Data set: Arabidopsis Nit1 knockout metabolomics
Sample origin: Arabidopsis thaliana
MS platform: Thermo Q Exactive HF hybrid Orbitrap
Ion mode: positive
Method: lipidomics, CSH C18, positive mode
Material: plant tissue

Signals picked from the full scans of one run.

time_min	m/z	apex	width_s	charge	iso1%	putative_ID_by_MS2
4.72	764.5445	4.8e7	3	1	44	PG 34:2, C40H75O10P [M+NH4]+
4.72	808.5861	4.7e7	3	1	49
4.72	575.5041	4.0e7	3	1	41
4.72	747.5181	1.2e7	3	1	45	C40H76O10P+
4.73	130.1593	9.9e6	3	-	-	C8H20N+
4.75	740.5238	3.2e8	3	1	45	PE 36:4, C41H74NO8P [M+H]+
4.76	770.5701	2.4e7	4	1	51	C43H80NO8P [M+H]+
4.76	391.2847	6.9e6	19	1	25
4.78	820.5946	9.8e6	3	1	51
4.78	784.5483	9.5e6	3	1	49	C43H79NO9P+
4.78	392.7784	8.0e6	3	2	46
4.79	149.0235	2.1e7	5	-	-	C8H5O3+
4.79	399.3626	9.7e6	3	1	31
4.79	825.5497	5.7e6	3	1	51
4.81	149.0235	2.0e7	9	-	-	C8H5O3+
4.81	787.5339	6.2e6	3	1	53
4.82	690.5081	8.0e6	3	1	35	C37H73NO8P+
4.83	702.5082	8.2e6	3	1	38	PE 33:2, C38H72NO8P [M+H]+
4.83	700.5736	6.1e6	3	1	47
4.84	732.5552	6.4e7	6	1	44
4.84	411.3626	7.1e6	3	1	33	C29H47O+
4.86	551.5041	2.3e7	3	1	38	C35H67O4+
4.86	740.5465	1.5e7	3	1	42
4.87	770.5705	9.0e7	3	1	47	C43H80NO8P [M+H]+
4.88	850.5969	7.2e6	4	1	53
4.88	951.6022	7.1e6	3	1	57
4.89	130.1592	1.4e7	15	-	-	C8H20N+
4.89	554.5150	6.7e6	3	1	41
4.89	946.6474	6.6e6	4	1	53
4.91	796.5862	2.0e7	4	1	49	C45H83NO8P+
4.91	186.0583	1.1e7	12	1	7
4.91	786.5735	7.2e6	3	1	47
4.92	577.5197	3.4e7	3	1	40	C37H69O4+
4.92	766.5603	3.0e7	3	1	43	PG 34:1, C40H77O10P [M+NH4]+
4.92	749.5348	7.7e6	3	1	44	C40H77O10P [M+H]+
4.94	780.5516	1.2e7	3	1	38	C42H80NO8P [M+Na]+
4.94	466.5351	9.1e6	3	1	36
4.98	758.5706	2.2e9	4	1	47	C42H81NO8P+
4.98	189.6391	2.3e7	4	2	12
4.98	189.6446	1.5e7	4	-	-
4.98	189.8896	1.1e7	4	-	-
4.98	189.8952	7.1e6	4	-	-
4.98	759.6358	5.7e6	4	1	21
4.98	934.6470	1.4e8	4	1	56
4.98	313.2739	1.2e7	5	1	22	C19H37O3+
4.98	717.5912	8.4e6	4	1	45	SM 35:1;O2, C40H81N2O6P [M+H]+
4.98	937.6555	6.6e6	3	1	20
4.99	630.5095	1.5e7	3	1	40	DG 36:6, C39H64O5 [M+NH4]+
4.99	337.2739	8.7e6	3	1	22	C21H37O3+
5.01	936.6534	2.6e7	4	-	-
5.01	575.5040	7.1e6	3	1	40	C37H67O4+
5.01	939.6021	9.2e6	2	1	59
5.01	690.5080	6.1e6	6	1	38
5.02	728.5235	6.5e6	3	1	42
5.04	784.5860	4.9e8	4	1	50
5.04	770.5787	2.0e8	4	1	49
5.04	591.4989	2.7e7	4	1	42
5.04	776.5375	1.4e7	4	1	25
5.04	874.6178	7.2e6	4	1	55
5.06	413.3781	7.2e7	2	1	33
5.06	775.5341	3.1e7	4	-	-
5.06	798.6008	2.3e7	5	1	22
5.06	617.5146	1.8e7	5	1	43	C39H69O5+
5.06	960.6628	1.3e7	4	1	52
5.08	796.5943	1.5e8	5	1	49
5.09	801.5496	3.6e7	4	1	49
5.12	810.6016	3.2e7	3	1	51	C46H84NO8P [M+H]+
5.14	716.5239	6.9e8	3	1	44	PE 34:2, C39H74NO8P [M+H]+
5.14	746.5703	1.7e7	3	1	49
5.14	179.1275	7.3e6	3	-	-
5.16	923.5177	6.3e6	3	1	75
5.17	784.5864	6.9e8	3	1	49
5.17	196.1429	7.3e6	3	2	13
5.19	960.6629	5.2e7	4	1	58
5.20	742.5393	5.9e7	3	1	43	PE 36:3, C41H76NO8P [M+H]+
5.20	445.3680	8.0e6	3	1	31	C29H49O3+
5.20	556.5306	7.4e6	2	1	36
5.21	965.6183	1.8e7	3	1	63
5.22	919.5588	5.8e6	4	1	62
5.23	907.5235	2.1e8	6	1	75
5.23	430.3806	1.8e7	4	1	34
5.23	577.5197	8.7e6	4	1	44	C37H69O4+
5.23	911.5289	8.2e6	6	1	19
5.23	766.5604	7.7e6	4	1	42	PG 34:1, C40H77O10P [M+NH4]+
5.24	429.3732	9.4e6	4	-	-
5.25	909.5257	8.8e7	6	1	35
5.29	772.5860	4.4e7	3	1	47	C43H82NO8P [M+H]+
5.29	929.5046	8.2e6	3	1	77
5.30	397.3833	1.8e7	2	1	34
5.30	768.5550	1.3e7	3	1	48
5.30	392.7783	6.9e6	3	2	49
5.30	716.5236	5.9e6	3	1	40	PE 34:2, C39H74NO8P [M+H]+
5.31	149.0235	2.3e7	24	-	-	C8H5O3+
5.31	784.5494	1.1e7	3	1	45
5.31	812.6174	6.0e6	3	1	48	C46H87NO8P+
5.32	742.5396	1.7e8	3	1	46	PE 36:3, C41H76NO8P [M+H]+
5.32	680.5989	6.2e6	6	1	50	C45H78NO3+
5.32	798.6019	2.0e7	3	1	50	C45H85NO8P+
5.32	764.5212	6.6e6	3	1	47	C41H76NO8P [M+Na]+
5.34	789.5501	7.9e6	3	1	49
